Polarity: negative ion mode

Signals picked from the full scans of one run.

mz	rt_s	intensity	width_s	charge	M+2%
223.512	294	5.8e1	2	-	-
1466.167	294	5.4e1	4	-	-
562.127	294	5.1e1	4	-	-
207.027	294	4.9e1	7	-	-
677.131	295	2.3e3	5	1	-
208.036	295	3.9e2	4	-	-
731.055	295	3.5e2	8	-	-
704.107	295	1.6e2	5	-	-
149.024	295	1.5e2	4	-	-
401.125	295	1.4e2	9	-	-
665.137	295	7.6e1	5	-	-
421.993	295	7.0e1	5	-	-
695.147	295	7.0e1	4	-	-
338.063	295	6.7e1	5	-	-
209.043	295	6.7e1	4	-	-
178.064	295	6.6e1	8	-	-
748.055	295	6.0e1	5	-	-
166.063	295	5.7e1	4	-	-
427.099	295	4.3e2	9	1	-
428.111	295	9.9e1	9	-	-
178.061	295	6.8e1	5	-	-
711.136	295	6.2e1	5	1	-
456.005	296	1.2e2	5	-	-
463.940	296	5.0e1	9	-	-
395.007	296	7.4e1	7	-	-
492.061	297	9.2e2	4	1	16
438.990	298	1.5e2	4	-	-
223.052	299	1.2e3	4	-	-
115.002	299	2.9e2	4	1	-
701.115	299	1.1e2	5	-	-
187.939	299	5.1e1	3	-	-
133.013	299	6.7e2	4	-	-
526.002	299	7.0e1	3	-	-
803.002	299	5.1e1	3	-	-
1125.061	299	4.9e1	4	-	-
143.952	300	5.3e1	4	-	-
494.078	301	2.9e2	4	-	-
495.088	301	8.5e1	4	-	-
357.137	304	9.6e1	3	-	-
389.129	305	4.7e1	5	-	-
579.208	306	6.0e1	3	-	-
137.009	306	4.8e1	19	-	-
416.105	307	2.9e2	4	-	-
469.208	308	1.1e2	4	-	-
223.062	308	5.9e1	5	-	-
468.029	311	4.9e1	4	-	-
416.110	316	6.0e1	2	-	-
501.160	316	4.9e1	6	-	-
500.155	316	5.2e1	5	-	-
561.012	317	1.2e2	5	-	-
478.085	317	9.8e2	5	1	19
463.094	317	7.1e2	4	-	-
464.088	317	6.4e2	4	1	-
561.006	317	9.8e1	4	-	-
577.003	319	4.4e1	4	-	-
116.930	320	5.0e1	5	-	-
417.156	324	2.3e2	4	1	-
591.167	326	1.8e3	5	1	8
691.097	326	1.1e2	5	1	-
690.086	326	7.7e1	3	-	-
500.156	326	5.9e1	5	-	-
137.009	329	4.7e1	18	-	-
663.266	344	5.4e1	6	-	-
591.169	345	6.9e2	6	1	8
601.270	345	5.0e1	6	-	-
736.097	345	6.5e1	6	-	-
464.109	351	6.5e1	6	-	-
519.319	357	4.9e1	5	-	-
476.090	360	4.0e3	5	-	-
477.105	360	1.3e3	6	-	-
478.104	360	1.2e3	6	1	7
492.099	360	1.3e3	8	1	19
575.025	360	2.2e2	6	1	23
547.030	360	5.7e1	5	-	-
137.009	362	4.4e1	6	-	-
591.022	362	6.3e1	6	-	-
353.102	364	4.6e1	7	-	-
137.007	369	4.4e1	5	-	-
591.172	371	1.3e2	20	-	-
592.167	376	4.7e1	8	-	-
640.120	382	4.8e1	4	-	-
137.007	386	4.8e1	4	-	-
444.139	407	5.7e1	10	-	-
530.088	538	2.2e2	10	1	-
530.092	556	8.9e1	4	-	-
530.087	561	9.1e1	6	-	-
100.933	730	4.7e1	31	-	-
100.932	780	5.1e1	44	-	-
485.289	784	5.9e1	7	-	-
485.279	798	5.9e1	22	-	-
134.895	808	4.4e1	53	-	-
485.281	817	5.1e1	12	-	-
134.897	843	4.4e1	4	1	-
134.895	845	5.1e1	35	-	-
325.183	860	4.4e1	11	1	-
134.895	870	6.8e1	17	-	-
117.928	884	5.4e1	50	-	-
117.929	889	4.5e1	4	-	-
200.857	901	5.6e1	14	-	-
136.893	903	4.4e1	28	-	-
200.855	908	6.9e1	7	-	-
216.854	910	4.9e1	4	-	-
144.923	911	5.4e1	36	-	-
395.261	914	5.3e1	8	1	-
101.933	919	4.5e1	13	-	-
216.855	920	5.6e1	17	-	-
116.924	921	4.0e2	111	-	-
216.851	921	5.9e1	16	-	-
200.858	922	8.4e1	5	-	-
200.856	928	9.0e1	30	-	-
405.269	931	1.2e2	42	-	-
144.923	933	5.5e1	41	-	-
199.852	934	1.2e2	35	-	-
216.853	936	5.9e1	13	-	-
405.268	938	1.2e2	28	-	-
117.927	940	9.3e1	56	-	-
199.851	944	1.1e2	18	-	-
355.160	950	5.6e1	3	-	-
117.926	950	8.4e1	24	-	-
216.853	950	4.4e1	4	-	-
467.315	957	1.4e2	6	1	-
199.852	963	1.2e2	33	-	-
683.531	965	4.4e1	5	-	-
201.858	968	4.5e1	21	-	-
125.929	969	4.7e1	22	-	-
117.924	972	6.5e1	32	-	-
405.268	975	1.3e2	11	-	-
113.926	975	4.9e1	18	-	-
101.932	976	5.4e1	26	-	-
683.505	978	2.8e2	12	1	17
741.436	980	4.9e1	4	-	-
572.429	982	3.2e2	14	1	-
495.310	987	1.8e2	7	1	-
234.819	989	4.8e1	17	-	-
495.318	991	6.7e1	5	-	-
523.345	992	6.0e1	4	-	-
451.319	995	9.5e2	4	1	-
467.348	996	6.5e1	5	-	-
683.504	998	4.4e1	6	-	-
101.931	1001	4.6e1	15	-	-
199.854	1005	7.8e1	9	-	-
683.495	1008	5.7e1	7	-	-
199.850	1010	7.2e1	11	-	-
117.926	1011	5.3e1	11	-	-
405.267	1011	1.1e2	21	-	-
805.624	1013	5.3e1	10	-	-
437.341	1014	4.1e2	4	1	-
113.926	1014	4.4e1	38	-	-
117.922	1015	5.7e1	8	-	-
405.270	1015	1.2e2	3	-	-
792.494	1019	5.8e1	4	-	-
144.924	1020	4.9e1	13	-	-
234.824	1022	5.4e1	7	-	-
101.932	1022	4.5e1	16	-	-
495.345	1022	1.0e2	6	-	-
805.609	1022	5.5e1	3	-	-
465.331	1023	1.5e3	3	1	-
200.857	1024	1.6e2	115	-	-
234.820	1024	7.0e1	11	-	-
199.851	1024	1.0e2	30	-	-
697.504	1024	5.9e1	8	-	-
479.317	1025	2.5e2	3	1	-
697.518	1025	7.2e1	6	1	-
699.498	1025	5.1e1	5	1	-
763.571	1026	5.7e1	19	-	-
100.931	1026	2.6e2	165	-	-
806.617	1027	4.7e1	14	-	-
218.823	1027	4.4e1	5	-	-
115.916	1027	4.6e2	176	-	-
805.628	1027	6.4e1	5	-	-
481.331	1029	3.3e2	6	1	9
218.826	1029	5.2e1	9	-	-
144.924	1029	6.6e1	14	-	-
482.330	1031	1.1e2	4	-	-
805.623	1031	7.0e1	13	-	-
452.356	1031	1.7e2	4	-	-
117.924	1031	6.3e1	17	-	-
406.271	1034	4.6e1	7	-	-
669.523	1036	2.2e2	7	1	-
699.493	1036	4.4e1	9	-	-
451.343	1037	1.1e2	9	-	-
763.575	1037	5.8e1	15	-	-
112.985	1039	1.4e2	98	-	-
199.849	1042	8.4e1	7	-	-
806.628	1042	5.7e1	13	-	-
697.518	1044	7.9e1	7	1	-
234.820	1044	6.0e1	11	-	-
199.851	1046	8.0e1	15	-	-
467.317	1046	6.6e1	5	-	-
465.343	1047	6.4e1	5	-	-
805.623	1047	7.6e1	22	-	-
763.578	1050	5.4e1	6	-	-
695.550	1050	5.0e1	4	-	-
234.819	1050	5.6e1	9	-	-
113.926	1051	5.3e1	44	-	-
134.893	1051	2.6e2	49	-	-
136.892	1053	1.1e2	18	1	-
669.489	1055	1.5e2	6	1	19
214.834	1056	5.3e1	6	-	-
134.863	1056	4.5e1	4	-	-
